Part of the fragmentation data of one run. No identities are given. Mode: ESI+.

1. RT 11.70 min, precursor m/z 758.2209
<pre>
299.0606,1.000
359.0318,0.570
225.0437,0.492
239.0974,0.427
355.0701,0.388
167.0557,0.387
300.0598,0.353
415.0360,0.310
281.0494,0.211
360.0229,0.205
240.0979,0.197
344.9874,0.168
149.0443,0.147
429.0846,0.140
</pre>

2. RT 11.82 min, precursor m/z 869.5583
<pre>
869.5581,1.000
593.2758,0.976
533.2518,0.644
592.2670,0.525
594.2744,0.315
534.2670,0.142
520.2438,0.118
595.2810,0.115
123.1178,0.075
596.2875,0.066
283.2720,0.065
533.9584,0.059
309.1781,0.057
623.2954,0.057
</pre>

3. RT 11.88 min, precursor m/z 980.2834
<pre>
299.0614,1.000
239.0942,0.907
355.0697,0.599
359.0284,0.535
167.0566,0.513
429.0866,0.499
300.0615,0.233
430.0873,0.232
225.0411,0.232
415.0376,0.214
360.0264,0.201
356.0694,0.198
281.0508,0.160
357.0662,0.159
</pre>

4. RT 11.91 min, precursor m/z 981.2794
<pre>
299.0620,1.000
239.0952,0.840
359.0298,0.703
355.0701,0.668
225.0438,0.485
167.0542,0.336
429.0868,0.326
415.0388,0.284
300.0599,0.247
356.0710,0.203
301.0604,0.183
357.0694,0.156
241.0939,0.135
416.0369,0.131
</pre>

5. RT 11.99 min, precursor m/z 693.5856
<pre>
437.3393,1.000
438.3460,0.432
311.2983,0.103
691.4269,0.075
593.4653,0.068
439.3371,0.067
123.1228,0.065
205.0285,0.065
257.1862,0.065
161.1339,0.064
165.1328,0.061
312.0375,0.061
406.3925,0.056
314.2600,0.054
</pre>

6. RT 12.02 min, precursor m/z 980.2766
<pre>
299.0608,1.000
355.0694,0.813
239.0950,0.804
359.0310,0.621
429.0895,0.508
225.0424,0.469
167.0557,0.307
503.1068,0.298
415.0341,0.280
356.0718,0.249
300.0626,0.243
360.0254,0.191
430.0893,0.183
281.0502,0.170
</pre>

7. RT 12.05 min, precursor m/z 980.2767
<pre>
299.0612,1.000
239.0946,0.877
355.0684,0.840
359.0286,0.657
429.0886,0.640
167.0547,0.352
415.0356,0.281
503.1040,0.280
225.0422,0.279
430.0868,0.258
356.0668,0.247
300.0633,0.239
240.0968,0.204
357.0667,0.181
</pre>

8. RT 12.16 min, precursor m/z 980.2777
<pre>
299.0619,1.000
239.0952,0.855
355.0702,0.787
429.0881,0.626
359.0290,0.615
225.0431,0.323
167.0560,0.318
415.0366,0.271
430.0891,0.254
503.1075,0.246
356.0702,0.233
300.0642,0.215
360.0301,0.158
431.0872,0.149
</pre>

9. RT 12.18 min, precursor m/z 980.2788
<pre>
299.0618,1.000
239.0954,0.882
355.0704,0.692
359.0290,0.577
429.0881,0.535
225.0433,0.432
167.0553,0.396
415.0372,0.250
356.0700,0.249
430.0896,0.226
300.0619,0.219
503.1071,0.188
240.0975,0.161
360.0298,0.156
</pre>

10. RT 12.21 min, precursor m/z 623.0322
<pre>
623.0348,1.000
540.0059,0.966
477.9861,0.488
558.0161,0.462
475.9937,0.297
455.9894,0.292
415.9749,0.236
413.9765,0.164
393.9753,0.156
351.9613,0.150
541.0091,0.139
457.9898,0.120
331.9494,0.117
353.9646,0.095
</pre>

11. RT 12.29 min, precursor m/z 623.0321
<pre>
540.0079,1.000
623.0314,0.960
558.0151,0.378
477.9870,0.336
455.9888,0.243
475.9941,0.238
413.9785,0.165
393.9719,0.147
541.0095,0.124
331.9556,0.116
415.9765,0.093
351.9606,0.081
289.9423,0.079
478.9868,0.075
</pre>

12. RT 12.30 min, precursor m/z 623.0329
<pre>
540.0063,1.000
623.0314,0.841
558.0165,0.370
477.9904,0.334
413.9749,0.183
455.9891,0.180
393.9698,0.171
475.9950,0.163
331.9545,0.157
415.9709,0.133
541.0084,0.112
457.9803,0.072
351.9589,0.069
352.9461,0.065
</pre>

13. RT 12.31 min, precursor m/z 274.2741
<pre>
274.2756,1.000
256.2588,0.233
189.1120,0.215
106.0873,0.196
255.2509,0.065
235.1949,0.064
218.8636,0.063
215.0949,0.055
257.2644,0.053
200.1139,0.051
215.1273,0.051
</pre>

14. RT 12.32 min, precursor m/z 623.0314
<pre>
623.0315,1.000
540.0045,0.829
477.9886,0.376
558.0208,0.236
475.9914,0.214
455.9888,0.202
393.9706,0.194
413.9751,0.152
415.9727,0.114
331.9517,0.099
289.9419,0.098
541.0078,0.084
351.9596,0.078
457.9792,0.071
</pre>

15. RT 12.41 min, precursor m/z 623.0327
<pre>
540.0062,1.000
623.0317,0.956
477.9889,0.466
558.0168,0.332
475.9929,0.228
393.9704,0.223
455.9886,0.216
415.9719,0.123
413.9775,0.114
331.9518,0.108
541.0060,0.106
457.9803,0.094
351.9607,0.074
289.9445,0.066
</pre>

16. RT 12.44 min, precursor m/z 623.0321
<pre>
540.0074,1.000
623.0320,0.973
558.0162,0.383
477.9893,0.344
393.9709,0.239
475.9933,0.235
455.9875,0.211
413.9769,0.146
415.9722,0.141
541.0101,0.109
331.9535,0.108
351.9593,0.068
457.9823,0.067
289.9438,0.064
</pre>

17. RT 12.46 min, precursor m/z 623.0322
<pre>
623.0310,1.000
540.0051,0.999
477.9886,0.399
558.0170,0.332
393.9697,0.252
475.9929,0.223
455.9868,0.173
413.9760,0.136
331.9542,0.114
415.9738,0.113
541.0090,0.109
351.9610,0.092
289.9435,0.090
457.9833,0.059
</pre>

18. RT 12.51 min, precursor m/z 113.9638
<pre>
100.9587,1.000
</pre>

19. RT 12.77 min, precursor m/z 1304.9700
<pre>
701.9634,1.000
1304.9686,0.393
703.9584,0.261
622.0328,0.214
711.9473,0.158
683.9434,0.158
702.9649,0.134
704.9631,0.120
623.0261,0.111
705.9771,0.088
725.0132,0.083
961.7029,0.081
724.9734,0.073
713.9388,0.072
</pre>

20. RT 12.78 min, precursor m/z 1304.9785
<pre>
701.9637,1.000
703.9684,0.305
622.0228,0.169
683.9472,0.130
1304.9725,0.123
711.9526,0.094
685.9499,0.090
702.9536,0.083
724.9768,0.077
713.9648,0.066
631.6639,0.061
1150.7522,0.060
964.6258,0.055
953.3065,0.050
</pre>

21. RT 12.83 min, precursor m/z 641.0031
<pre>
602.0255,1.000
622.0225,0.673
542.7366,0.323
397.7852,0.315
502.7891,0.307
538.2080,0.295
543.7820,0.287
398.2308,0.283
623.0158,0.276
201.9888,0.260
232.9255,0.256
519.9967,0.256
198.8894,0.244
372.9969,0.240
</pre>

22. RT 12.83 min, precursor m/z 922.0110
<pre>
922.0129,1.000
622.0372,0.163
685.0486,0.070
305.1335,0.069
301.1349,0.064
567.5236,0.064
290.9158,0.057
790.0119,0.056
711.9268,0.048
799.8532,0.048
765.2469,0.046
790.9841,0.046
644.0046,0.045
728.2043,0.043
</pre>

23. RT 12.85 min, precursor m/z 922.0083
<pre>
922.0023,1.000
622.0349,0.144
644.0181,0.135
721.9578,0.086
292.9225,0.081
692.0056,0.081
381.1024,0.071
301.1639,0.069
317.8810,0.069
679.9720,0.067
579.1489,0.066
877.9654,0.063
285.0158,0.061
781.7211,0.061
</pre>

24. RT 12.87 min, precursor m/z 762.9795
<pre>
695.9719,1.000
721.9492,0.600
602.0164,0.502
677.9683,0.385
739.9651,0.350
540.0017,0.258
622.0392,0.170
678.9688,0.166
675.9423,0.121
693.9912,0.091
740.9449,0.090
140.0737,0.087
455.9846,0.084
696.9598,0.084
</pre>

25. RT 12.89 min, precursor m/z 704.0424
<pre>
644.0121,1.000
622.0293,0.209
602.0150,0.142
645.0157,0.112
468.8184,0.082
258.9229,0.081
328.8141,0.075
469.8576,0.073
355.0696,0.071
650.1244,0.070
232.9287,0.069
633.8087,0.067
513.7557,0.066
507.3377,0.063
</pre>

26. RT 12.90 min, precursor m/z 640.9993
<pre>
602.0201,1.000
622.0313,0.529
491.3209,0.312
287.9502,0.301
434.1574,0.283
391.9817,0.261
580.7353,0.250
540.1141,0.243
346.9492,0.239
563.8463,0.235
218.9873,0.228
434.7810,0.221
168.9784,0.217
381.1223,0.217
</pre>

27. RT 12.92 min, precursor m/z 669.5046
<pre>
622.0323,1.000
623.0262,0.291
540.0112,0.124
602.0269,0.116
270.9844,0.032
455.9914,0.029
525.6995,0.029
630.0580,0.029
239.1014,0.028
533.8848,0.028
543.9052,0.028
640.9941,0.027
363.0070,0.027
581.3342,0.027
</pre>

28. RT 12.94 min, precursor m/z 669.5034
<pre>
622.0282,1.000
623.0338,0.184
602.0201,0.111
540.0068,0.051
519.9839,0.036
239.0937,0.031
525.7388,0.030
268.9755,0.027
603.0255,0.027
343.0841,0.026
438.8144,0.026
520.3697,0.025
564.3370,0.024
464.7520,0.024
</pre>

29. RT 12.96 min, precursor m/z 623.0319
<pre>
540.0059,1.000
623.0312,0.972
477.9899,0.381
558.0165,0.330
475.9937,0.237
393.9709,0.235
455.9888,0.198
413.9767,0.159
415.9731,0.130
331.9543,0.125
541.0095,0.124
351.9602,0.092
478.9872,0.066
289.9453,0.066
</pre>

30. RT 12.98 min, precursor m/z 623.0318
<pre>
540.0063,1.000
623.0309,0.906
477.9894,0.376
558.0164,0.337
393.9709,0.249
475.9944,0.227
455.9879,0.190
413.9771,0.147
415.9722,0.137
331.9549,0.117
541.0081,0.112
351.9612,0.092
289.9457,0.072
457.9831,0.064
</pre>

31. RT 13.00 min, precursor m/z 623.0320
<pre>
540.0068,1.000
623.0319,0.883
477.9900,0.401
558.0169,0.327
393.9707,0.229
475.9942,0.227
455.9868,0.220
413.9761,0.159
415.9722,0.153
331.9521,0.122
541.0093,0.110
351.9604,0.092
289.9440,0.082
457.9834,0.074
</pre>

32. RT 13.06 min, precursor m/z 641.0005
<pre>
602.0240,1.000
641.0031,0.203
622.0229,0.198
413.8872,0.174
422.9024,0.150
504.7586,0.150
517.9933,0.133
320.9897,0.131
</pre>

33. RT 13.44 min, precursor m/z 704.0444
<pre>
644.0073,1.000
602.0194,0.214
645.0121,0.194
608.6887,0.075
646.0238,0.072
390.0573,0.068
657.9794,0.061
539.7295,0.056
262.1087,0.055
399.0610,0.054
507.9310,0.052
223.0642,0.050
</pre>

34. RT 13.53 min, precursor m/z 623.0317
<pre>
540.0063,1.000
623.0318,0.904
477.9900,0.413
558.0162,0.366
393.9705,0.241
475.9933,0.228
455.9867,0.214
413.9767,0.158
331.9542,0.137
415.9726,0.129
541.0121,0.118
351.9592,0.102
457.9826,0.073
289.9431,0.068
</pre>

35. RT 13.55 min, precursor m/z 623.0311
<pre>
540.0062,1.000
623.0317,0.966
477.9889,0.400
558.0172,0.331
475.9938,0.254
393.9706,0.217
455.9877,0.210
413.9768,0.166
415.9724,0.137
331.9539,0.136
541.0096,0.110
351.9617,0.082
289.9442,0.078
457.9832,0.062
</pre>

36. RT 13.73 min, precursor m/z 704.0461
<pre>
644.0120,1.000
602.0293,0.143
645.0268,0.097
562.0006,0.065
417.9621,0.052
366.1579,0.050
488.9554,0.050
438.2946,0.040
585.8498,0.040
617.9510,0.040
</pre>

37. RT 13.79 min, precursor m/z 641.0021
<pre>
602.0211,1.000
641.0072,0.511
366.8228,0.423
380.9438,0.409
549.2341,0.394
573.8514,0.387
</pre>

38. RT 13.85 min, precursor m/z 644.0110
<pre>
644.0115,1.000
602.0284,0.312
555.7880,0.087
258.9409,0.084
421.8602,0.060
253.0876,0.059
284.1227,0.057
637.9850,0.057
170.0922,0.056
479.1217,0.053
379.0023,0.052
604.0385,0.051
</pre>

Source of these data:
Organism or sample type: Atta texana
Acquired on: maXis
Setting: fungus garden layer D
Method: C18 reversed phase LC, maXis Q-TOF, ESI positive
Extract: dichloromethane-methanol (2:1)
Material: fungus garden
Dataset: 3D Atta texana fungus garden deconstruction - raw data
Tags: Atta texana, Fungus-growing Atta texana
Accession: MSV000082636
